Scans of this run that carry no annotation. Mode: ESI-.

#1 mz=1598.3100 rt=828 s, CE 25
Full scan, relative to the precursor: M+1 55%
     Ion m/z    Abundance
    164.5020            3
    335.2972          100
    336.3008           29
    368.2604            3
    464.3185            6
    548.2572            4
    688.2535            4
    694.8392            3
    782.6104           31
    783.6162           28
    923.2170            3

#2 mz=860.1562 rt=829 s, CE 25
     Ion m/z    Abundance
     78.9582           13
    122.9845            1
    168.0429           32
    799.6733          100
    800.6766           50

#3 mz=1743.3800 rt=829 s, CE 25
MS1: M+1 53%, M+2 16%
     Ion m/z    Abundance
     78.9580            2
    112.9849          100
    113.9882            3
    168.0427            3
    799.6721           22
    800.6766           21

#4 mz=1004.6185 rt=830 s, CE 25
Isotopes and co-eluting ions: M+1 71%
     Ion m/z    Abundance
     78.9587           10
    101.0251            8
    267.9693          100
    301.8369            9
    361.1304            9
    660.3623           29
    898.5967           11
    947.0898           11

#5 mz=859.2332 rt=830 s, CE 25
     Ion m/z    Abundance
     78.9582            6
    122.9843            1
    168.0429           18
    301.9033            1
    799.6732          100

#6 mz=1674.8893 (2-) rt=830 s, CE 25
     Ion m/z    Abundance
     78.9582            3
    168.0429            4
    799.6730          100
    800.6765           49
    859.6941            5
    860.6970            4

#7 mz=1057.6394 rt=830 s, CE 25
     Ion m/z    Abundance
     82.9186            6
     92.8806            5
    146.9612           13
    174.9559          100
    217.1720            7
    242.9439           10
    281.2487            9
    424.1616            7
    571.3021            7

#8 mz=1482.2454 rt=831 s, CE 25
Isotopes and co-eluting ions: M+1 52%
     Ion m/z    Abundance
     96.9344           20
    301.9008           68
    402.3858           26
    709.1923           29
    744.5674           29
    799.6714          100
   1421.3477           27

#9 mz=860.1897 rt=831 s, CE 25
     Ion m/z    Abundance
     78.9582           15
    122.9851            2
    168.0429           41
    169.0461            2
    301.9012            2
    466.0002            1
    799.6734           74
    800.6766          100

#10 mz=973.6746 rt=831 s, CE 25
     Ion m/z    Abundance
     85.0289            7
     87.0079            6
     89.0236           98
     90.0270            6
    100.9332            9
    101.0236           77
    113.0236           46
    114.0271            5
    115.9203           28
    119.0345           39
    130.9830           30
    131.0345            6
    143.0347           21
    158.9777          100
    161.0452           30
    179.0557           39
    368.3661            6
    648.6392            9
    649.6353           30
    711.8500            6
    793.6752            9
    811.6908           23

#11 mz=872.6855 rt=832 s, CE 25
     Ion m/z    Abundance
     78.9582           28
     81.0751           12
     89.0237           42
    101.0236           30
    119.0339           13
    124.9295           12
    152.9954           67
    179.0578           12
    279.2349           42
    281.2499           63
    307.2653           29
    335.2978           30
    367.3589          100
    417.2418           14
    503.3490           87
    521.3629           23
    646.6193           33
    779.4594           12
    785.6107           73
    812.6638           51
    826.6944           54

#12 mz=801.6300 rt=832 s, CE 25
     Ion m/z    Abundance
     78.9582           45
    122.9847           11
    168.0429          100
    169.0466           19
    170.0472            8

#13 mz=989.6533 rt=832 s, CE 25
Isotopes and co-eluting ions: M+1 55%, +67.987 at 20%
     Ion m/z    Abundance
    118.9658            3
    146.9608           26
    174.9559          100
    716.8698            1
    823.1116            1

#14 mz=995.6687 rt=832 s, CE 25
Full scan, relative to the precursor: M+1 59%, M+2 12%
     Ion m/z    Abundance
    112.9849          100
    180.9731           12
    701.2761            2
    799.6706            9

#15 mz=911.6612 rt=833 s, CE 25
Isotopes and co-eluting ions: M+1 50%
     Ion m/z    Abundance
     78.9580           13
     96.9593          100
     96.9689           36
    127.9793            5
    301.9510           16
    659.5361            6
    769.0985            6
    851.7079            6

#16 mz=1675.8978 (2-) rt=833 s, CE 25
     Ion m/z    Abundance
     78.9582            5
    168.0429            6
    799.6734           77
    800.6765          100
    801.6796           30
    859.6931            4
    860.6974            5
    861.7006            3

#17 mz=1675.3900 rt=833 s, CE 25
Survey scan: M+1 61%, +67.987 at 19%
     Ion m/z    Abundance
     78.9582           10
    122.9847            1
    168.0429           14
    799.6734          100
    800.6766           95
    801.6818            2
    859.6949            2
    860.6995            2

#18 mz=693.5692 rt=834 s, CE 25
     Ion m/z    Abundance
    112.0197           11
    216.2690           19
    255.0397           10
    255.9509           10
    390.3769           15
    391.3813           18
    533.6866           11
    647.6188          100

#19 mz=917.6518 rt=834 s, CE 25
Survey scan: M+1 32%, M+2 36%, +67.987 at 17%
     Ion m/z    Abundance
    102.9561          100
    127.0561            3
    262.8390            4
    281.2490            4
    301.9014            8
    365.3409            3
    386.6517            4
    396.8878            4
    599.4781            5
    601.7532            5
    740.3279            4
    799.6729            9
    857.6736            6

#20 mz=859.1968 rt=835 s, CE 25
     Ion m/z    Abundance
     78.9582            4
    122.9840            1
    168.0429           16
    799.6733          100

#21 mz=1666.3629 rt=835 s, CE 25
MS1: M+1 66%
     Ion m/z    Abundance
     78.9582           10
     81.7142            8
     83.5740            9
     83.7254            8
     84.1930            8
     84.4329            7
    168.0435            9
    301.9517           21
    351.4597           10
    515.7169            9
    799.6730          100
    800.6747           73
    801.6860           32
    972.7712           11

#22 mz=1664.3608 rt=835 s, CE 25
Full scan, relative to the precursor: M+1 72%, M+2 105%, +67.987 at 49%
     Ion m/z    Abundance
     77.0963            3
     78.9581            6
     91.0323            3
    112.2910            4
    139.6181            4
    145.3254            3
    158.1469            3
    168.0428            6
    170.0996            4
    268.9771            4
    272.6307            5
    341.9916            3
    342.3123            4
    416.9242            4
    799.6730          100
    989.0095            5

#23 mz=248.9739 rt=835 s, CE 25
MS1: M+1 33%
     Ion m/z    Abundance
    112.9849           10
    148.1116            1
    248.9740          100

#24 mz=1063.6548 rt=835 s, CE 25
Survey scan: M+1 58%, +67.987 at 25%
     Ion m/z    Abundance
    112.5048            2
    112.9849          100
    163.6872            2
    180.9725           12
    248.9611            8

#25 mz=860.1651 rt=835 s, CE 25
     Ion m/z    Abundance
     78.9582           20
    122.9843            1
    168.0429           46
    169.0463            1
    301.9055            1
    799.6734           79
    800.6766          100

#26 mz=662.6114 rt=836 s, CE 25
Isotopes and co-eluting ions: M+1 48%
     Ion m/z    Abundance
    147.1534           35
    155.0093           42
    216.8222           39
    301.9455          100
    357.0299           43
    374.3487           47
    507.5317           46
    662.6130           94

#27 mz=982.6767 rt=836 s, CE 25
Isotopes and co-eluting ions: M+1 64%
     Ion m/z    Abundance
     79.6319           10
     86.4611            9
    112.9850          100
    166.9235           11
    529.4700           11

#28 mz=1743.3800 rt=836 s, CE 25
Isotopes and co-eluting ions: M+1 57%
     Ion m/z    Abundance
     78.9582            3
    105.7343            1
    112.9850          100
    113.9884            2
    121.0759            1
    134.1103            1
    162.6962            1
    168.0421            3
    674.6469            1
    799.6746           21
    800.6760           18

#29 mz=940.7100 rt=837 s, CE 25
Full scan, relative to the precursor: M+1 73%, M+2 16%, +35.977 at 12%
     Ion m/z    Abundance
    112.9850           48
    146.0842            6
    253.7984            7
    279.2339           89
    281.2494          100
    304.2380            9
    307.2650           17
    391.3592           49
    393.3773           24
    657.9968            7
    880.6813           93

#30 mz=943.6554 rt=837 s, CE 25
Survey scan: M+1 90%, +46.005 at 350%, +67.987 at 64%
     Ion m/z    Abundance
    128.9594           27
    168.0428           14
    275.7468            6
    652.4299            6
    799.6732          100

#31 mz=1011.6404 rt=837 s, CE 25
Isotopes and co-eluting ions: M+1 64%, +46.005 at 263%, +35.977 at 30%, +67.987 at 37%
     Ion m/z    Abundance
    112.9849          100
    170.1132           12
    799.6661           29
    891.3025           12

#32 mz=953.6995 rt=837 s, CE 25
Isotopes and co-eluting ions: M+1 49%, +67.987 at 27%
     Ion m/z    Abundance
     79.6296            8
     98.5245            8
    101.1503            8
    112.9850          100
    253.2190           16
    825.6817           13

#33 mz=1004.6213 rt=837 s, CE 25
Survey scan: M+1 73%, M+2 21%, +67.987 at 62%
     Ion m/z    Abundance
    114.0238           10
    267.9692          100
    376.9205           11
    612.8156           12
    660.3613           34
    898.5893           20
    982.6857           15

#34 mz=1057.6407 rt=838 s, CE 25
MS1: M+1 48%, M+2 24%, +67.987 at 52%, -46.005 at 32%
     Ion m/z    Abundance
     93.9553            1
    146.9603           11
    174.9559          100
    233.2296            2
    242.9443           15
    250.8868            2
    255.2345            2
    281.2494            8
    327.2347            3
    393.2297            2
    506.3637            2
    512.9919            1
    529.2845            2
    585.3000            2
    676.6320            2

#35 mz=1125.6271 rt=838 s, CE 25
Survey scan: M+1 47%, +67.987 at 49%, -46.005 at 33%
     Ion m/z    Abundance
     84.9796            3
    106.9088            3
    146.9613            8
    174.9560          100
    242.9437           40
    310.9345            6
    311.1713            4
    396.1311            3
    460.1915            4
    601.0641            3
    649.4373            3
   1056.3778            4

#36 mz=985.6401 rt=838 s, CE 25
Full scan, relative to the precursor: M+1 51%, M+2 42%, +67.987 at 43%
     Ion m/z    Abundance
     98.0839            5
    102.9560          100
    112.9851           11
    140.8898            6
    165.0608            5
    170.9442            9
    301.9468           13
    771.6829            6
    799.6706           22

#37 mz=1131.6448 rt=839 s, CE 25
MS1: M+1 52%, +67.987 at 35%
     Ion m/z    Abundance
    112.9506            4
    112.9850          100
    144.0851            4
    180.9728           20
    248.9612           34
    316.9506            6

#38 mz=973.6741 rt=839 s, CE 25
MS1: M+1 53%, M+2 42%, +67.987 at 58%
     Ion m/z    Abundance
     89.0239           22
     99.9104            6
    101.0239           16
    113.0237           11
    115.9199           37
    119.0345            8
    130.9835           23
    158.9772          100
    179.0558            9
    247.3065            7
    401.1393            6
    469.7822            6
    616.2838            6
    691.0148            7
    811.6946            7
    929.6953            7

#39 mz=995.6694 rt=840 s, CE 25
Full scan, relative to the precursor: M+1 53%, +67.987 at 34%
     Ion m/z    Abundance
    112.9849          100
    180.9730           11
    799.6743           10

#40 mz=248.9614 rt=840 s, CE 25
     Ion m/z    Abundance
    107.0393            1
    112.9849          100
    142.9420            1
    180.9120            3
    180.9743            2
    187.2061            1

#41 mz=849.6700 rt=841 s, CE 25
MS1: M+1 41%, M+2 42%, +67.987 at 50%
     Ion m/z    Abundance
     78.9582            7
    168.0427           17
    379.7232            3
    411.0457            2
    538.6074            3
    799.6741          100

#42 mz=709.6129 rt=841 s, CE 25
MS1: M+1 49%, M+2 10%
     Ion m/z    Abundance
    326.3582          100
    374.1207           91
    388.2519           73
    528.6323           97

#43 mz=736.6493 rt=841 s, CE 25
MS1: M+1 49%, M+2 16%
     Ion m/z    Abundance
     89.0236          100
    217.8237            1
    690.5790            3
    716.3814            2

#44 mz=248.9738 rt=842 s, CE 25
     Ion m/z    Abundance
    112.9849           58
    180.9128            2
    180.9722            1
    248.9740          100

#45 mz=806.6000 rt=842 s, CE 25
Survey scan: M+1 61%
     Ion m/z    Abundance
    100.9329           14
    115.9201          100
    158.9753           83
    161.9080            3
    220.2579            4
    251.2940            3
    255.2344            7
    256.2365            4
    281.2488            6
    282.2534            8
    303.2343            9
    419.8081            4
    746.5632            7
    755.6792            4

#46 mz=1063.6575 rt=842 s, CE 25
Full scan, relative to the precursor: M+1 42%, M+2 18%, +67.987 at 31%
     Ion m/z    Abundance
     95.0133            2
    112.9849          100
    177.0463            2
    180.9725           12
    248.9621            7
    335.6851            3

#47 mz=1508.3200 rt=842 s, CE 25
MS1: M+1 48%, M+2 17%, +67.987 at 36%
     Ion m/z    Abundance
     78.9582           14
     91.1831            9
     99.7189            9
    168.0435            9
    364.2111           10
    668.7449           11
    674.9843           10
    799.6732          100
    800.6750           96

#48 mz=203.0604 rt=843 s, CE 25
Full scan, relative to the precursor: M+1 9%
     Ion m/z    Abundance
     91.9357            1
     94.9536            1
    114.9379            8
    118.9656            9
    156.9994            4
    158.9977            5
    160.8928            3
    161.0129          100
    175.0657            2
    201.0449            3
    203.0602           26

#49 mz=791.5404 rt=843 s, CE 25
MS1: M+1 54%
     Ion m/z    Abundance
     87.9243           24
    101.0921           15
    103.9196           62
    104.9276           12
    141.9584           13
    146.8148           11
    159.9335           16
    177.9561           17
    185.9487           35
    255.2346           17
    281.2496           19
    451.9939           14
    479.3079           20
    493.2890           15
    507.3054           47
    731.5739           24
    745.5391           70
    746.5421           19
    791.5433          100

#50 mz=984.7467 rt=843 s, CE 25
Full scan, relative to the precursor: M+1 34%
     Ion m/z    Abundance
     78.9581            7
     82.9447            6
    112.9848            8
    283.2440           39
    327.2337          100
    353.1298            6
    375.2341            7
    435.7086            6
    612.2173            6
    619.7639            6
    674.5125           11
    807.5883            6
    824.2106            7
    984.7448           67

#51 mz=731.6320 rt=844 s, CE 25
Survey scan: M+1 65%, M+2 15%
     Ion m/z    Abundance
     82.9534           21
     84.0082          100
    103.1327           13
    281.2502           26
    282.2510           22
    420.0027           16
    474.7738           13
    591.8635           16
    646.6175           15
    674.1774           15

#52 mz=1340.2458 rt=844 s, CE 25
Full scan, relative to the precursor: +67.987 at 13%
     Ion m/z    Abundance
    158.0020            4
    166.9040            4
    237.2196            4
    263.2379            4
    265.0736            5
    390.3750           10
    421.8358            4
    542.3499            5
    646.6161          100
    828.9008            5

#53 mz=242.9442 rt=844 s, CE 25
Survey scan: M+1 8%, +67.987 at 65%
     Ion m/z    Abundance
    146.9609           26
    148.9571            1
    174.9559          100
    189.0077            2

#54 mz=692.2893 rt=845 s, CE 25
     Ion m/z    Abundance
     96.8923            2
    114.0982            2
    174.1811            2
    180.1413            2
    234.8663            2
    237.2222            9
    258.7435            2
    263.2395            7
    347.3331            4
    364.3611            3
    365.3461            4
    390.3757           23
    406.3719            4
    427.2051            2
    447.0279            2
    466.1575            2
    614.5917            3
    616.6105            6
    646.6166          100

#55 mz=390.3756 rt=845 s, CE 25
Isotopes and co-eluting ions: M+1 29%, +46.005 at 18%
     Ion m/z    Abundance
    214.9807            2
    218.2697            2
    301.9409            4
    384.7798            2
    390.3758          100

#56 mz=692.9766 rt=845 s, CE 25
     Ion m/z    Abundance
     82.0636            2
    202.0265            2
    237.2221            9
    263.2407            7
    347.3332            3
    364.3632            6
    390.3763           28
    391.3817            2
    406.3715            5
    614.5902            3
    616.6063            7
    646.6161          100
    647.6194           28

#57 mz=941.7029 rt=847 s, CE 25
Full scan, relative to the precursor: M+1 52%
     Ion m/z    Abundance
    112.9849          100
    128.9587           16
    142.8891            5
    170.8949            4
    202.9877            9
    259.7199            4
    279.2344           14
    280.2341            7
    281.2495            9
    606.0297            6
    644.9659            5
    813.6874           16
    881.6959            9
    895.6360            9

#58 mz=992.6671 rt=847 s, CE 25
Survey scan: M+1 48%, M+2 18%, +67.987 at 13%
     Ion m/z    Abundance
    112.9850          100
    131.8745            2
    180.9729           10
    514.1895            2
    832.6574            4

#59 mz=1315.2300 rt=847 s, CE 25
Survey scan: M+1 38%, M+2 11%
     Ion m/z    Abundance
     93.1173           39
    539.0078           45
    620.6032           83
    646.6169           58
    647.6182          100
    932.8972           37
   1168.8160           45

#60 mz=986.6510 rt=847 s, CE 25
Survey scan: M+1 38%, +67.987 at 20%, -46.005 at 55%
     Ion m/z    Abundance
     89.0236           31
    101.0236           22
    113.0237           16
    119.0347           10
    143.0349            6
    146.9607           32
    150.9373            5
    150.9535            4
    161.0455           10
    174.9559          100
    179.0560           16
    229.8419            4
    301.8958            5
    303.2346           19
    534.2209            4
    662.6471           13
    824.7061            7
    850.6240            9
    894.6474            8

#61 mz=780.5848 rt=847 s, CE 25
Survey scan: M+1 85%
     Ion m/z    Abundance
    100.9330           15
    115.9201          100
    158.9753           83
    713.8965            7

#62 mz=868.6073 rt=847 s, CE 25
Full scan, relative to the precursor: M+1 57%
     Ion m/z    Abundance
    253.2186           23
    253.2445            5
    281.2143            5
    281.2494          100
    283.2661           10
    305.2496           18
    333.1290            6
    337.3124           25
    339.3286           30
    367.3591            7
    800.6203           47
    808.6568            5

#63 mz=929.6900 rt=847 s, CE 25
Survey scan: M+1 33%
     Ion m/z    Abundance
     85.1183            7
    112.9849          100
    277.8370            8
    301.9013           25
    360.2179            9
    390.3743            8
    430.2821            8
    495.8954            9
    503.9196            8
    605.9010            9
    801.7019           10
    869.6895            9

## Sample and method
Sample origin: Homo sapiens
MS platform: ABI Sciex 6600 TripleTOF
Study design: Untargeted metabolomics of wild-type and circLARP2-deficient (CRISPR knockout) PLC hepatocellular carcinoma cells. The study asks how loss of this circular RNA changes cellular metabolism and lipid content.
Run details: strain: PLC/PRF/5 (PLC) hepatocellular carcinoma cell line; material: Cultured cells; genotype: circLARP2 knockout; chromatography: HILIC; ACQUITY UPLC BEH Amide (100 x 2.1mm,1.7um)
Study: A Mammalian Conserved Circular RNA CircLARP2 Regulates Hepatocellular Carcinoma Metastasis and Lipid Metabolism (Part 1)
